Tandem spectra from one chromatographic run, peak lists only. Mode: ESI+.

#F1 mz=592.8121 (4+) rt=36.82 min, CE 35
[528.2267,0.02]
[552.7622,0.05]
[555.2925,0.05]
[559.9571,0.07]
[584.3535,0.03]
[698.0777,0.04]
[713.1331,0.37]
[718.7430,0.02]
[722.0328,0.02]
[722.7532,0.08]
[736.8619,0.03]
[740.0814,0.03]
[742.4210,0.06]
[745.6216,0.05]
[746.2639,1.00]
[1872.2662,0.02]
[1941.3036,0.07]
[1954.1910,0.05]
[1969.8102,0.06]
[1985.3768,0.03]
[1990.6173,0.07]
[1994.3484,0.03]

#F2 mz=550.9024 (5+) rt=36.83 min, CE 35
[485.4860,1.00]
[486.5565,0.15]
[518.3469,0.25]
[526.0583,0.34]
[534.8959,0.34]
[585.6826,0.51]
[594.9611,0.37]
[639.6147,0.17]
[647.7291,0.25]
[648.6474,0.20]
[657.2953,0.13]
[664.9754,0.18]
[711.9088,0.16]
[712.6168,0.17]
[761.8012,0.15]
[770.4547,0.22]
[891.7070,0.15]
[1860.8175,0.27]
[1979.2589,0.57]
[1997.9554,0.43]
[1998.7408,0.18]
[1999.8352,0.16]

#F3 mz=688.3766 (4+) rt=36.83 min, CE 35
[485.5385,0.88]
[580.4799,0.05]
[585.4924,0.07]
[586.1138,0.12]
[627.1032,0.08]
[712.2524,0.09]
[794.2698,0.10]
[795.2933,0.08]
[842.1922,0.06]
[872.5151,0.12]
[873.6837,0.09]
[891.7769,1.00]
[892.8155,0.35]
[969.6678,0.18]
[970.5618,0.09]
[1050.7201,0.05]
[1886.2706,0.06]
[1949.2673,0.09]
[1958.9509,0.08]
[1986.1003,0.12]
[1989.3441,0.17]
[1996.1085,0.07]

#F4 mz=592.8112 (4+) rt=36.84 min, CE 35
[552.7636,0.03]
[555.2912,0.04]
[559.8607,0.08]
[697.8577,0.02]
[698.4708,0.02]
[713.1078,0.35]
[718.6690,0.02]
[722.4482,0.25]
[736.4507,0.06]
[740.1026,0.06]
[742.5475,0.08]
[746.0959,1.00]
[747.6533,0.02]
[1943.1288,0.06]
[1965.3191,0.03]
[1984.0892,0.06]
[1992.5447,0.06]
[1999.0553,0.12]

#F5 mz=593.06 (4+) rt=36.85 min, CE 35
[552.7804,0.02]
[555.5673,0.06]
[560.0189,0.11]
[584.1918,0.06]
[685.0043,0.02]
[698.0961,0.04]
[713.1451,0.35]
[722.5468,0.23]
[736.8787,0.03]
[739.9837,0.03]
[740.7520,0.04]
[742.6677,0.06]
[746.2002,1.00]
[1862.2572,0.02]
[1879.6409,0.02]
[1954.9130,0.02]
[1956.5421,0.03]
[1968.6884,0.03]
[1973.5255,0.03]
[1981.5975,0.14]
[1988.5334,0.14]
[1999.9144,0.02]

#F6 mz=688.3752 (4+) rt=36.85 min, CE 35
[485.5466,0.85]
[585.5119,0.13]
[586.3160,0.05]
[617.7883,0.06]
[618.5145,0.05]
[649.8205,0.06]
[665.4776,0.05]
[712.2424,0.05]
[794.1163,0.08]
[795.3126,0.06]
[872.6672,0.09]
[873.7817,0.08]
[883.4614,0.08]
[891.7950,1.00]
[892.7769,0.22]
[969.5551,0.17]
[970.6438,0.06]
[1781.0032,0.06]
[1915.9037,0.05]
[1943.5876,0.06]
[1973.1824,0.18]
[1985.6981,0.05]

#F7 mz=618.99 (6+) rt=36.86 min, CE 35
[582.7462,0.70]
[695.6435,0.02]
[699.0806,1.00]
[1888.6643,0.03]
[1931.5125,0.04]
[1947.3563,0.03]
[1952.9813,0.04]
[1956.7108,0.02]
[1977.8905,0.02]
[1979.4594,0.03]
[1982.2748,0.04]
[1988.1505,0.05]
[1990.2805,0.03]
[1992.4851,0.05]
[1994.5983,0.03]

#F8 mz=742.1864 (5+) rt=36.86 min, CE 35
[564.9951,0.04]
[695.5983,0.09]
[699.0244,1.00]
[700.1932,0.03]
[717.9546,0.03]
[788.2996,0.04]
[860.6832,0.03]
[861.3754,0.03]
[868.9540,0.06]
[873.4870,0.55]
[1901.0974,0.04]
[1968.3629,0.06]
[1988.8356,0.04]

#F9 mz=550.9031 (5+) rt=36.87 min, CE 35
[436.8140,0.13]
[444.3375,0.12]
[485.5110,1.00]
[486.5786,0.10]
[518.2900,0.12]
[526.0054,0.27]
[534.7763,0.21]
[535.3920,0.10]
[580.3068,0.14]
[585.6147,0.20]
[595.0401,0.23]
[639.5816,0.19]
[648.2883,0.19]
[657.2281,0.15]
[664.9110,0.18]
[665.6050,0.12]
[712.2154,0.36]
[770.3140,0.12]
[985.5798,0.10]
[1928.4529,0.18]
[1975.5090,0.13]
[1990.4901,0.21]

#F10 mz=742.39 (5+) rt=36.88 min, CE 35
[565.1055,0.03]
[695.7084,0.04]
[699.0370,1.00]
[699.7947,0.02]
[787.9715,0.03]
[860.6186,0.03]
[868.9879,0.03]
[873.4172,0.56]
[1924.8885,0.04]
[1983.1005,0.03]

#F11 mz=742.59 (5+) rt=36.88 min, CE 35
[695.5757,0.06]
[699.0435,1.00]
[788.1739,0.02]
[835.2729,0.02]
[849.4400,0.04]
[868.9421,0.04]
[873.5328,0.69]
[1833.7791,0.02]
[1897.0858,0.05]
[1935.3586,0.03]
[1949.8298,0.02]
[1967.0829,0.02]
[1970.8612,0.06]
[1977.8365,0.03]
[1989.9729,0.02]
[1991.3883,0.03]
[1996.0673,0.05]
[1997.5393,0.04]

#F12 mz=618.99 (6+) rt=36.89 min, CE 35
[582.7075,0.79]
[583.7232,0.02]
[695.5703,0.03]
[699.0359,1.00]
[1928.1960,0.02]
[1932.8635,0.03]
[1942.7865,0.02]
[1975.8026,0.05]
[1991.5421,0.02]
[1995.9005,0.04]
[1999.6013,0.03]

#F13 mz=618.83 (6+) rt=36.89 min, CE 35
[582.6473,0.79]
[583.4557,0.03]
[584.8274,0.02]
[698.9851,1.00]
[1917.3938,0.02]
[1956.0111,0.11]
[1991.0370,0.04]
[1994.1820,0.03]
[1997.0284,0.03]

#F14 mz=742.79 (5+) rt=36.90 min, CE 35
[695.7005,0.04]
[699.1120,1.00]
[788.0067,0.02]
[849.0295,0.03]
[860.7637,0.02]
[869.0513,0.05]
[869.7869,0.02]
[872.8919,0.03]
[873.5750,0.52]
[1938.6256,0.02]
[1993.4379,0.08]

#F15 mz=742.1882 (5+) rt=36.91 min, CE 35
[565.1312,0.04]
[695.5985,0.07]
[699.0331,1.00]
[788.0873,0.02]
[849.2081,0.03]
[860.9727,0.06]
[869.1866,0.04]
[873.0236,0.09]
[873.6560,0.47]
[1957.7863,0.02]
[1983.1101,0.02]
[1994.3861,0.04]

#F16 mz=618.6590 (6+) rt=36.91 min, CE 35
[582.6562,0.70]
[583.4838,0.02]
[607.3990,0.02]
[695.4379,0.04]
[698.9603,1.00]
[1944.6317,0.06]
[1955.6449,0.05]
[1957.9202,0.05]
[1975.9080,0.24]
[1983.2872,0.02]
[1984.2991,0.03]

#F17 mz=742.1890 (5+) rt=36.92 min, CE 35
[695.5685,0.10]
[699.0035,1.00]
[699.9502,0.02]
[848.9190,0.02]
[869.0347,0.02]
[873.4211,0.51]
[1913.4026,0.06]
[1921.3898,0.02]
[1935.1273,0.08]
[1939.6019,0.06]
[1956.0862,0.04]
[1975.5280,0.03]
[1977.0066,0.03]

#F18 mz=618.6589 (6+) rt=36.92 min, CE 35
[582.7238,0.84]
[699.0381,1.00]
[700.0648,0.02]
[1876.5189,0.03]
[1900.0593,0.03]
[1948.9113,0.10]
[1967.7938,0.04]
[1969.9247,0.07]
[1971.4104,0.03]
[1993.8019,0.06]

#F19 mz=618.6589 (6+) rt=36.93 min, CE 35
[582.7259,0.95]
[583.5649,0.04]
[679.5349,0.02]
[699.0949,1.00]
[700.0045,0.02]
[1798.8478,0.05]
[1899.7438,0.05]
[1931.6727,0.10]
[1936.5989,0.02]
[1938.4631,0.02]
[1939.6492,0.06]
[1947.1003,0.03]
[1958.8319,0.02]
[1966.7384,0.04]
[1970.9086,0.07]
[1981.6417,0.03]
[1995.4462,0.02]
[1999.3934,0.07]

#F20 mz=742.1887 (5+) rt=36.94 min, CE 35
[564.8883,0.02]
[695.6074,0.08]
[699.0175,1.00]
[699.9893,0.03]
[728.3146,0.02]
[788.1584,0.03]
[849.0959,0.02]
[860.8361,0.03]
[869.0120,0.05]
[873.4589,0.57]
[1906.6785,0.03]
[1947.1923,0.04]
[1960.7825,0.03]
[1978.3058,0.02]
[1982.1281,0.02]
[1993.4832,0.04]
[1994.5724,0.03]
[1995.4158,0.03]

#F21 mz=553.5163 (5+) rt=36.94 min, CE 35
[435.2904,0.05]
[437.3099,0.06]
[465.6491,0.05]
[517.2407,0.11]
[520.6906,0.28]
[526.5279,0.12]
[579.1572,0.04]
[583.1782,0.34]
[607.2479,0.05]
[611.6009,0.09]
[620.6306,0.12]
[646.5406,0.10]
[650.6886,1.00]
[693.3185,0.10]
[734.0420,0.04]
[739.6760,0.06]
[777.5933,0.04]
[1948.6018,0.05]
[1961.1730,0.08]
[1967.2565,0.06]
[1969.0094,0.06]
[1976.3597,0.56]

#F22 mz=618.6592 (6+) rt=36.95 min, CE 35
[582.6675,0.80]
[583.5385,0.04]
[695.5438,0.03]
[698.9470,1.00]
[699.9555,0.02]
[1938.7225,0.03]
[1973.4786,0.02]
[1979.4143,0.02]
[1980.0421,0.05]
[1982.7281,0.05]
[1988.9709,0.05]
[1992.7650,0.05]

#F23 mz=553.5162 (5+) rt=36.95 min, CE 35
[437.4708,0.06]
[494.4520,0.04]
[517.3611,0.06]
[520.6749,0.29]
[526.5401,0.10]
[578.9890,0.04]
[583.1744,0.34]
[611.6395,0.06]
[620.7398,0.08]
[646.4196,0.10]
[647.2988,0.05]
[650.8356,1.00]
[658.7577,0.05]
[693.4919,0.04]
[734.0211,0.05]
[739.4962,0.06]
[777.3385,0.05]
[1889.9867,0.15]
[1948.5574,0.05]
[1964.9816,0.04]
[1987.9999,0.17]
[1998.6049,0.17]

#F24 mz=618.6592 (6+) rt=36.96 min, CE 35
[582.7736,0.83]
[695.5546,0.03]
[699.0576,1.00]
[1927.8318,0.05]
[1956.7833,0.03]
[1994.3563,0.05]

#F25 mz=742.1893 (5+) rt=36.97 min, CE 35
[565.1976,0.04]
[695.5862,0.07]
[699.0883,1.00]
[700.3741,0.02]
[787.9594,0.03]
[788.8162,0.02]
[849.1979,0.04]
[860.9178,0.05]
[869.2652,0.06]
[873.5389,0.59]
[1921.9124,0.04]
[1937.0667,0.02]
[1942.4293,0.02]
[1961.6453,0.06]
[1986.2008,0.02]
[1998.6458,0.07]

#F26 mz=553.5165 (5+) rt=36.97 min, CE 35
[437.4714,0.12]
[465.7037,0.08]
[520.7188,0.31]
[526.5821,0.10]
[544.1759,0.08]
[583.2292,0.64]
[611.6141,0.13]
[620.7835,0.10]
[646.4514,0.11]
[650.6402,1.00]
[651.5729,0.08]
[658.5899,0.10]
[693.3087,0.12]
[694.1412,0.08]
[701.7153,0.07]
[739.6064,0.11]
[1951.3593,0.07]
[1957.4446,0.29]
[1968.2024,0.11]
[1992.9144,0.08]
[1995.6652,0.09]
[1999.8842,0.07]

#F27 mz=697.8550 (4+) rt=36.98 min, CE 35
[487.3709,0.04]
[496.4196,0.09]
[594.3422,0.17]
[613.8492,0.05]
[635.5767,0.17]
[639.8911,0.07]
[663.8332,1.00]
[668.3453,0.32]
[675.6409,0.07]
[684.8734,0.05]
[688.9872,0.09]
[752.1740,0.05]
[823.9441,0.06]
[847.1029,0.31]
[848.6750,0.04]
[853.0428,0.19]
[890.7753,0.32]
[1956.3845,0.04]
[1962.5829,0.05]
[1970.3513,0.06]
[1981.1707,0.29]
[1996.5344,0.57]

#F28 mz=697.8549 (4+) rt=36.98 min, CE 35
[496.4483,0.09]
[594.2405,0.09]
[635.6334,0.18]
[640.2534,0.04]
[659.3209,0.04]
[663.8293,1.00]
[668.3255,0.15]
[675.7092,0.08]
[684.7266,0.06]
[689.2056,0.07]
[752.3164,0.07]
[781.4798,0.03]
[824.1227,0.08]
[826.1742,0.04]
[847.2355,0.25]
[853.1628,0.20]
[890.7958,0.27]
[891.5560,0.08]
[1887.1106,0.07]
[1956.4879,0.07]
[1967.2452,0.05]
[1994.5526,0.13]

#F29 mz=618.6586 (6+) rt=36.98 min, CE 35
[579.8179,0.02]
[582.7646,0.82]
[583.5370,0.05]
[679.7629,0.02]
[695.9135,0.03]
[699.0620,1.00]
[700.0029,0.04]
[1914.2957,0.03]
[1921.0209,0.03]
[1946.1844,0.02]
[1977.3782,0.04]
[1985.1835,0.35]
[1991.6085,0.06]
[1993.9276,0.14]

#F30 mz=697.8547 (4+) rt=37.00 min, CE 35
[496.4529,0.08]
[594.2557,0.11]
[635.5455,0.21]
[639.9946,0.06]
[659.3960,0.04]
[663.7809,1.00]
[668.3920,0.21]
[675.5895,0.14]
[684.8289,0.05]
[689.1761,0.04]
[747.3666,0.04]
[752.3094,0.08]
[823.9257,0.07]
[825.9448,0.05]
[847.0463,0.23]
[853.0649,0.19]
[890.7654,0.31]
[1956.0250,0.04]
[1962.5138,0.04]
[1991.2255,0.30]
[1993.4963,0.08]
[1994.9309,0.11]

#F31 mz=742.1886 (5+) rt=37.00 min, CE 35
[565.0562,0.03]
[695.6262,0.08]
[699.0961,1.00]
[700.7275,0.02]
[788.0612,0.03]
[849.2137,0.03]
[860.8432,0.02]
[869.0947,0.04]
[873.2004,0.28]
[873.8077,0.38]
[1937.0096,0.09]
[1973.6949,0.03]
[1994.7844,0.04]

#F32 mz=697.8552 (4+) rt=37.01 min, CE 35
[496.5508,0.15]
[594.0909,0.09]
[594.6968,0.06]
[635.5983,0.17]
[640.1588,0.20]
[663.8362,1.00]
[664.6735,0.05]
[668.3580,0.20]
[675.5222,0.11]
[689.2296,0.11]
[823.8268,0.10]
[825.7532,0.06]
[847.4664,0.31]
[853.1241,0.18]
[890.7856,0.38]
[891.6934,0.10]
[1925.3060,0.14]
[1937.6847,0.09]
[1941.7494,0.08]
[1949.2903,0.26]
[1951.2424,0.20]
[1994.8337,0.10]

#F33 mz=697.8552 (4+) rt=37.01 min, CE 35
[487.4883,0.06]
[496.3904,0.09]
[551.5187,0.06]
[594.2352,0.15]
[626.5603,0.05]
[635.5559,0.18]
[663.6735,1.00]
[664.6469,0.06]
[668.2735,0.24]
[675.5496,0.12]
[685.8890,0.06]
[688.9710,0.05]
[752.4372,0.07]
[825.9053,0.06]
[846.9848,0.36]
[852.9942,0.12]
[890.7515,0.57]
[1889.0106,0.06]
[1950.3234,0.07]
[1967.9255,0.10]
[1976.1165,0.11]
[1985.9591,0.11]

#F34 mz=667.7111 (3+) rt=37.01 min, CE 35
[516.5555,0.38]
[566.0450,0.73]
[622.5072,0.64]
[623.2147,0.41]
[654.6241,0.32]
[656.1960,0.34]
[758.5098,0.53]
[759.5033,0.20]
[871.5834,0.42]
[872.6395,0.16]
[880.5269,0.27]
[914.2393,0.33]
[1875.7322,0.18]
[1881.1492,0.19]
[1943.0090,0.80]
[1944.2286,0.29]
[1958.3068,0.20]
[1966.3899,0.32]
[1979.4578,0.27]
[1981.6887,0.96]
[1985.9781,0.49]
[1988.8367,1.00]

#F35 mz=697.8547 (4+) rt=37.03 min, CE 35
[487.5333,0.05]
[496.5649,0.09]
[593.9965,0.06]
[594.6533,0.06]
[635.5643,0.20]
[640.0852,0.07]
[663.8003,1.00]
[668.2855,0.29]
[675.6343,0.05]
[684.7869,0.04]
[689.0629,0.08]
[752.2431,0.06]
[824.0203,0.06]
[847.1738,0.32]
[853.0466,0.20]
[890.7548,0.36]
[1934.7976,0.06]
[1939.5803,0.05]
[1947.9685,0.25]
[1973.3856,0.07]
[1993.3993,0.38]
[1995.4358,0.05]

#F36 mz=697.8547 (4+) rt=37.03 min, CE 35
[487.6724,0.04]
[496.4312,0.11]
[594.3365,0.12]
[635.7063,0.18]
[663.8336,1.00]
[668.3644,0.20]
[675.5327,0.05]
[689.1085,0.04]
[823.9556,0.04]
[846.9394,0.17]
[847.6292,0.11]
[853.2183,0.14]
[890.7771,0.32]
[891.6774,0.05]
[1956.4767,0.10]
[1968.1476,0.04]
[1975.0321,0.06]
[1979.5275,0.15]
[1981.0580,0.09]
[1984.5453,0.04]
[1999.2885,0.53]
[1999.9630,0.45]

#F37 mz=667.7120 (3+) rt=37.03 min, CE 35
[515.7272,0.17]
[516.3954,0.25]
[566.1307,1.00]
[619.3440,0.17]
[622.4678,0.64]
[623.1009,0.43]
[644.6008,0.19]
[654.5051,0.21]
[656.2711,0.37]
[744.2362,0.27]
[758.4996,0.71]
[759.6158,0.15]
[857.3845,0.12]
[871.6023,0.70]
[872.5329,0.20]
[880.7414,0.24]
[914.1254,0.20]
[970.7236,0.15]
[1099.8103,0.11]
[1966.3624,0.13]
[1983.4275,0.17]
[1994.9032,0.16]

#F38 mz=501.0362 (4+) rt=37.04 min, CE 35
[377.6311,0.15]
[401.4862,0.11]
[415.3990,0.16]
[490.6754,0.24]
[492.5164,0.11]
[515.4427,0.22]
[516.4927,0.26]
[528.5789,0.14]
[534.7025,0.19]
[566.1094,0.85]
[572.2004,0.19]
[622.4534,0.33]
[623.0622,0.14]
[679.4359,0.21]
[680.1265,0.14]
[744.1157,0.12]
[801.2105,0.20]
[1821.7439,0.28]
[1901.5822,0.51]
[1936.7782,1.00]
[1977.3894,0.16]
[1990.4996,0.15]

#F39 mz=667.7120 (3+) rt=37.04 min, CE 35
[516.5778,0.32]
[566.1340,0.96]
[619.3102,0.23]
[622.4313,0.78]
[623.1182,0.76]
[644.4460,0.18]
[654.3106,0.20]
[655.1828,0.21]
[744.0492,0.19]
[758.4443,0.75]
[759.5209,0.20]
[871.5352,0.61]
[872.5822,0.26]
[880.7969,0.26]
[914.3447,0.26]
[970.6422,0.18]
[1776.1161,0.32]
[1942.3641,0.83]
[1954.2786,1.00]
[1957.1483,0.19]
[1988.7059,0.86]
[1998.1019,0.19]

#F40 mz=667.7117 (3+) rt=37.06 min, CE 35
[515.6794,0.14]
[516.5732,0.25]
[566.0190,0.62]
[613.7873,0.19]
[619.3515,0.23]
[622.6205,1.00]
[623.5623,0.15]
[644.5241,0.20]
[654.4175,0.14]
[656.4706,0.36]
[758.4380,0.65]
[759.6153,0.15]
[857.9009,0.24]
[871.5241,0.40]
[872.6316,0.19]
[880.6931,0.24]
[914.3614,0.21]
[970.7305,0.16]
[1959.5466,0.14]
[1972.1368,0.19]
[1973.6545,0.14]
[1985.8528,0.83]

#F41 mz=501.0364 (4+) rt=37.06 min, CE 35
[288.2480,0.21]
[377.7448,0.19]
[453.4565,0.24]
[464.6955,0.33]
[488.0850,0.32]
[492.6099,0.21]
[515.4677,0.22]
[516.3340,0.29]
[528.7458,0.20]
[534.5280,0.25]
[565.9206,0.95]
[566.5349,0.40]
[572.1949,0.35]
[586.8421,0.28]
[622.6075,1.00]
[679.4070,0.41]
[680.0676,0.21]
[743.9661,0.20]
[800.9579,0.25]
[1877.4222,0.22]
[1996.4592,0.30]
[1998.9075,0.23]

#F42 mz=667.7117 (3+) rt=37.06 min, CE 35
[516.3080,0.15]
[557.3188,0.08]
[565.9218,0.36]
[566.5226,0.13]
[613.6852,0.08]
[619.2573,0.14]
[622.5633,0.61]
[644.5172,0.11]
[654.2443,0.12]
[656.2465,0.19]
[758.4961,0.35]
[759.6102,0.11]
[857.7563,0.08]
[871.5792,0.39]
[872.5709,0.10]
[880.8104,0.12]
[970.6998,0.09]
[1928.4836,0.08]
[1957.5305,0.09]
[1977.3811,1.00]
[1980.9475,0.31]
[1990.0424,0.11]

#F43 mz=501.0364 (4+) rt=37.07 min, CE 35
[377.6609,0.20]
[415.3969,0.15]
[464.8004,0.34]
[490.7606,0.18]
[492.5612,0.28]
[515.4468,0.14]
[516.3925,0.25]
[528.8945,0.28]
[534.5536,0.21]
[566.2631,1.00]
[572.2907,0.34]
[586.9003,0.14]
[622.6904,0.54]
[679.3550,0.16]
[741.4454,0.14]
[801.1487,0.20]
[1909.1603,0.14]
[1954.6000,0.22]
[1955.9435,0.22]
[1960.5809,0.27]
[1963.6837,0.14]
[1998.8258,0.25]

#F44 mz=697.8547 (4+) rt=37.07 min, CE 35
[487.3897,0.10]
[496.4434,0.21]
[594.1608,0.10]
[635.4641,0.38]
[640.0403,0.15]
[659.0054,0.09]
[663.6917,1.00]
[668.1964,0.40]
[675.5811,0.07]
[679.5118,0.11]
[684.3993,0.08]
[752.3612,0.11]
[823.9022,0.14]
[825.8385,0.11]
[846.9648,0.34]
[852.7791,0.15]
[890.6656,0.59]
[1907.3549,0.21]
[1941.5660,0.07]
[1968.0656,0.07]
[1988.8934,0.10]
[1993.1667,0.35]

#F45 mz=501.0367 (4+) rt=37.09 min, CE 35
[288.3233,0.17]
[377.7636,0.15]
[415.3255,0.14]
[453.4039,0.19]
[464.7686,0.38]
[487.4979,0.15]
[490.6834,0.18]
[492.5753,0.17]
[515.6239,0.21]
[516.5761,0.30]
[528.8054,0.21]
[534.4688,0.28]
[566.0776,1.00]
[572.2256,0.25]
[586.8770,0.28]
[622.6333,0.41]
[679.6522,0.33]
[744.1413,0.20]
[1981.6671,0.45]
[1984.2479,0.15]
[1987.5632,0.22]
[1988.7732,0.14]

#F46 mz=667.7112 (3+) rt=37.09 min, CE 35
[516.4951,0.15]
[566.0826,0.53]
[602.3104,0.08]
[619.4940,0.39]
[622.6838,0.52]
[644.3549,0.09]
[645.7884,0.14]
[654.2428,0.10]
[656.6806,0.34]
[744.3210,0.11]
[758.4880,0.33]
[871.6423,0.35]
[872.6660,0.11]
[879.6426,0.15]
[880.6726,0.24]
[914.2576,0.17]
[927.8647,0.10]
[970.6738,0.09]
[1099.6372,0.11]
[1943.9382,0.67]
[1949.4183,0.12]
[1995.5081,1.00]

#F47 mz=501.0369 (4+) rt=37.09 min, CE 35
[377.7103,0.14]
[401.4276,0.12]
[415.4422,0.11]
[464.8275,0.36]
[488.1720,0.16]
[490.7152,0.18]
[515.4783,0.19]
[516.5628,0.32]
[534.5449,0.17]
[566.0827,1.00]
[572.2252,0.16]
[586.8812,0.23]
[619.2172,0.19]
[622.6066,0.48]
[679.7951,0.27]
[744.0222,0.19]
[758.6053,0.12]
[792.7593,0.17]
[801.0263,0.16]
[1968.3634,0.13]
[1983.6990,0.67]
[1993.1711,0.36]

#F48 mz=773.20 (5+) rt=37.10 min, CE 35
[748.9116,0.10]
[752.1917,0.21]
[871.8611,0.10]
[887.8787,0.09]
[891.9643,0.20]
[911.7925,0.15]
[935.5262,0.13]
[939.9641,0.49]
[956.9405,0.11]
[958.6277,0.27]
[971.1235,0.09]
[1043.8353,0.11]
[1081.3923,0.16]
[1915.1698,1.00]
[1923.3683,0.11]
[1927.1635,0.11]
[1934.0652,0.20]
[1970.1879,0.51]
[1973.7698,0.23]
[1978.3378,0.14]
[1989.1683,0.66]
[1995.8961,0.23]

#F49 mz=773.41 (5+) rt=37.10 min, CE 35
[719.3382,0.12]
[732.9561,0.12]
[733.7712,0.11]
[752.1102,0.21]
[883.3967,0.20]
[887.5843,0.23]
[911.7700,0.45]
[935.7172,0.17]
[940.0488,1.00]
[958.6501,0.37]
[959.2905,0.29]
[971.0793,0.13]
[1044.1344,0.18]
[1081.3525,0.38]
[1954.5629,0.88]
[1957.0105,0.70]
[1961.1403,0.15]
[1968.7338,0.12]
[1969.6560,0.13]
[1989.7316,0.35]
[1992.6121,0.18]
[1997.0106,0.12]

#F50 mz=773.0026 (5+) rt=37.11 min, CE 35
[710.5706,0.23]
[719.5170,0.32]
[743.7614,0.17]
[752.2527,0.17]
[754.2626,0.18]
[760.5690,0.16]
[887.3923,0.17]
[911.8264,0.40]
[930.9184,0.28]
[935.3303,0.16]
[940.0554,1.00]
[940.9660,0.16]
[958.2524,0.26]
[959.0008,0.36]
[971.3730,0.19]
[1038.1035,0.23]
[1081.5007,0.22]
[1082.2200,0.20]
[1907.6814,0.39]
[1922.1062,0.24]
[1963.2638,0.33]
[1997.5966,0.29]

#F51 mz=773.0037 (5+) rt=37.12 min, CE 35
[719.6406,0.11]
[733.2581,0.12]
[752.3497,0.13]
[759.0086,0.11]
[762.7692,0.11]
[887.5227,0.19]
[893.9646,0.11]
[911.7527,0.15]
[939.9402,0.24]
[956.9684,0.13]
[957.8494,0.15]
[958.6540,0.22]
[994.8007,0.19]
[1081.4507,0.22]
[1867.1205,0.14]
[1881.6443,0.62]
[1900.4144,0.27]
[1944.5154,0.27]
[1946.2683,1.00]
[1995.2190,0.23]
[1998.0504,0.79]
[1998.8303,0.11]

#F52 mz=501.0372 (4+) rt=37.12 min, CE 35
[288.3943,0.25]
[453.4810,0.25]
[464.7068,1.00]
[490.7763,0.23]
[492.5689,0.26]
[515.4255,0.26]
[516.3426,0.40]
[534.5022,0.30]
[565.9070,0.66]
[566.5607,0.60]
[572.2584,0.26]
[586.9412,0.90]
[619.2416,0.45]
[622.5427,0.56]
[679.7087,0.48]
[792.6050,0.21]
[801.2543,0.28]
[1937.6433,0.65]
[1948.7716,0.40]
[1980.2531,0.18]
[1992.0897,0.26]
[1997.8347,0.23]

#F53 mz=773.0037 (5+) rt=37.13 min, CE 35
[719.3235,0.19]
[733.1291,0.19]
[887.5989,0.28]
[907.7734,0.14]
[912.1377,0.29]
[914.1826,0.13]
[935.6262,0.18]
[940.1697,1.00]
[941.0522,0.14]
[958.7629,0.59]
[959.4149,0.19]
[962.7993,0.12]
[971.2846,0.14]
[995.2571,0.23]
[1038.0647,0.12]
[1043.9451,0.15]
[1081.7637,0.36]
[1878.2863,0.32]
[1945.7745,0.20]
[1957.7712,0.52]
[1993.4471,0.16]
[1999.2445,0.46]

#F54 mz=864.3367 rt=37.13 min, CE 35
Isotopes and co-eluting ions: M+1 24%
[263.2724,0.10]
[469.2143,0.09]
[549.4094,0.10]
[566.3483,0.12]
[567.2126,0.49]
[568.2969,0.16]
[584.2491,0.71]
[585.2676,0.45]
[602.2031,1.00]
[682.3245,0.08]
[699.2303,0.14]
[781.5964,0.09]
[794.4562,0.07]
[796.7464,0.10]
[804.8466,0.11]
[826.4323,0.18]
[829.2079,0.67]
[830.1823,0.22]
[840.4069,0.10]
[842.2315,0.10]
[846.1339,0.32]
[847.2967,0.48]

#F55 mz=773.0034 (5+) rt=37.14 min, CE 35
[711.0841,0.19]
[737.4172,0.19]
[872.2889,0.14]
[877.1586,0.20]
[887.5851,0.24]
[911.7029,0.33]
[920.7046,0.17]
[935.7857,0.19]
[940.1467,0.87]
[957.2686,0.26]
[958.0596,0.20]
[958.8159,0.51]
[971.1655,0.18]
[988.7637,0.17]
[994.9921,0.44]
[1081.6523,0.22]
[1953.6550,0.16]
[1976.6194,1.00]
[1979.9725,0.19]
[1984.6335,0.90]
[1994.3737,0.92]
[1998.2731,0.18]

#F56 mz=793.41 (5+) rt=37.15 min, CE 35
[749.3460,0.15]
[761.7988,0.21]
[777.3397,0.15]
[778.7010,0.20]
[908.0474,0.22]
[918.0353,0.13]
[947.5829,0.13]
[953.4965,0.12]
[1726.5847,0.43]
[1800.6541,0.25]
[1887.9963,0.14]
[1935.0051,0.22]
[1936.4958,0.15]
[1957.2406,0.27]
[1968.7664,0.20]
[1973.0823,1.00]
[1980.6251,0.28]
[1981.8461,0.17]
[1990.7384,0.15]
[1992.5422,0.34]
[1993.1443,0.13]
[1997.1298,0.16]

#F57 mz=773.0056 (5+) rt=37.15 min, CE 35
[719.1689,0.14]
[737.6232,0.21]
[746.6633,0.11]
[759.5613,0.20]
[763.7259,0.13]
[800.6678,0.15]
[871.7736,0.16]
[935.4407,0.12]
[940.0363,0.37]
[951.2558,0.11]
[952.2485,0.13]
[957.3194,0.63]
[958.1568,0.41]
[971.2980,0.15]
[988.9527,0.20]
[995.1270,1.00]
[1081.3958,0.11]
[1817.7224,0.25]
[1880.9866,0.34]
[1914.4426,0.25]
[1975.4286,0.13]
[1982.9534,0.14]

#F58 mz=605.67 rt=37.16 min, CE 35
[341.1377,0.07]
[342.2367,0.04]
[359.2538,0.03]
[437.1146,0.03]
[470.4979,0.03]
[485.3350,1.00]
[486.0165,0.58]
[486.8711,0.05]
[518.5383,0.03]
[534.2841,0.03]
[534.9045,0.06]
[535.6218,0.14]
[544.2717,0.08]
[554.1246,0.03]
[554.7996,0.03]
[568.1470,0.15]
[572.4155,0.06]
[588.8093,0.05]
[591.7020,0.12]
[594.0215,0.07]
[595.8755,0.29]
[596.6401,0.03]

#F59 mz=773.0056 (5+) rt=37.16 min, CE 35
[711.1756,0.22]
[748.5142,0.21]
[872.8367,0.17]
[911.7549,0.42]
[940.3420,0.69]
[957.6924,0.53]
[958.7903,0.46]
[995.0000,0.58]
[995.6767,0.30]
[1081.5658,0.18]
[1927.8385,0.20]
[1948.9789,0.58]
[1959.2731,0.20]
[1963.3988,0.30]
[1967.5642,1.00]
[1972.9393,0.59]
[1978.4454,0.17]
[1981.3468,0.22]
[1982.1028,0.28]
[1988.9308,0.22]
[1994.0363,0.21]
[1997.4960,0.84]

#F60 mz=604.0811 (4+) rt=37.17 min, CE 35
[485.5023,1.00]
[535.0033,0.19]
[567.8821,0.15]
[571.9805,0.20]
[595.5292,0.40]
[647.4554,0.17]
[664.8398,0.34]
[665.4791,0.13]
[681.9910,0.22]
[696.2812,0.17]
[705.6495,0.13]
[713.9701,0.14]
[724.7170,0.20]
[729.2593,0.13]
[872.6854,0.17]
[939.7193,0.14]
[1865.1591,0.20]
[1913.5613,0.23]
[1920.7469,0.13]
[1932.7322,0.31]
[1952.0554,0.18]
[1991.1661,0.22]

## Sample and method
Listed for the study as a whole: food metagenome, blank sample
MS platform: LTQ-FT (Thermo Fisher Scientific)
This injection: organism: food metagenome; food: Pork hum
Study: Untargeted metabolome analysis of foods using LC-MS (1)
